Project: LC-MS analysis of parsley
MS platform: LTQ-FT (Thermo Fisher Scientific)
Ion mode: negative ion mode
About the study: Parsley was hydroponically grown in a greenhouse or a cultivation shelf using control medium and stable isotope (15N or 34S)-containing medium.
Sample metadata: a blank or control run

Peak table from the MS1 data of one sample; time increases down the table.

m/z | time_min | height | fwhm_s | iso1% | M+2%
453.3955 | 104.52 | 2.5e3 | 33 | - | -
583.2976 | 104.52 | 1.7e3 | 23 | - | -
287.1140 | 104.52 | 1.5e3 | 30 | - | -
454.2745 | 104.56 | 2.8e3 | 10 | - | -
523.4741 | 104.56 | 2.5e3 | 28 | - | -
527.4326 | 104.56 | 2.2e3 | 40 | - | -
699.5600 | 104.56 | 2.2e3 | 20 | - | -
597.4743 | 104.56 | 1.9e3 | 23 | - | -
764.5918 | 104.56 | 1.8e3 | 33 | - | -
613.3969 | 104.56 | 1.8e3 | 20 | - | -
926.9521 | 104.60 | 2.9e3 | 30 | - | -
683.5106 | 104.60 | 2.9e3 | 76 | - | -
687.5970 | 104.60 | 2.5e3 | 35 | - | -
356.4377 | 104.60 | 2.4e3 | 30 | - | -
439.3434 | 104.60 | 2.3e3 | 50 | - | -
595.4585 | 104.60 | 2.3e3 | 101 | - | -
334.8364 | 104.60 | 2.2e3 | 35 | - | -
424.9827 | 104.60 | 2.2e3 | 38 | - | -
330.9802 | 104.60 | 2.0e3 | 38 | - | -
273.0985 | 104.60 | 1.8e3 | 38 | - | -
687.5425 | 104.60 | 1.7e3 | 25 | - | -
582.5191 | 104.65 | 2.1e3 | 15 | - | -
383.1896 | 104.65 | 2.0e3 | 23 | - | -
619.5677 | 104.65 | 2.0e3 | 18 | - | -
497.4217 | 104.69 | 2.8e3 | 73 | - | -
777.4691 | 104.69 | 2.3e3 | 29 | - | -
695.5103 | 104.69 | 2.2e3 | 53 | - | -
681.5316 | 104.69 | 1.9e3 | 10 | - | -
641.4643 | 104.69 | 1.7e3 | 30 | - | -
574.3282 | 104.73 | 3.0e3 | 111 | - | -
461.2949 | 104.73 | 2.0e3 | 20 | - | -
775.5598 | 104.73 | 2.0e3 | 18 | - | -
520.3357 | 104.73 | 1.6e3 | 23 | - | -
427.2193 | 104.77 | 2.1e3 | 38 | - | -
609.5111 | 104.77 | 2.0e3 | 28 | - | -
1069.8600 | 104.77 | 2.0e3 | 23 | - | -
537.4531 | 104.77 | 2.0e3 | 15 | - | -
679.5889 | 104.77 | 2.0e3 | 23 | - | -
625.5048 | 104.77 | 1.8e3 | 66 | - | -
245.1035 | 104.77 | 1.3e3 | 18 | - | -
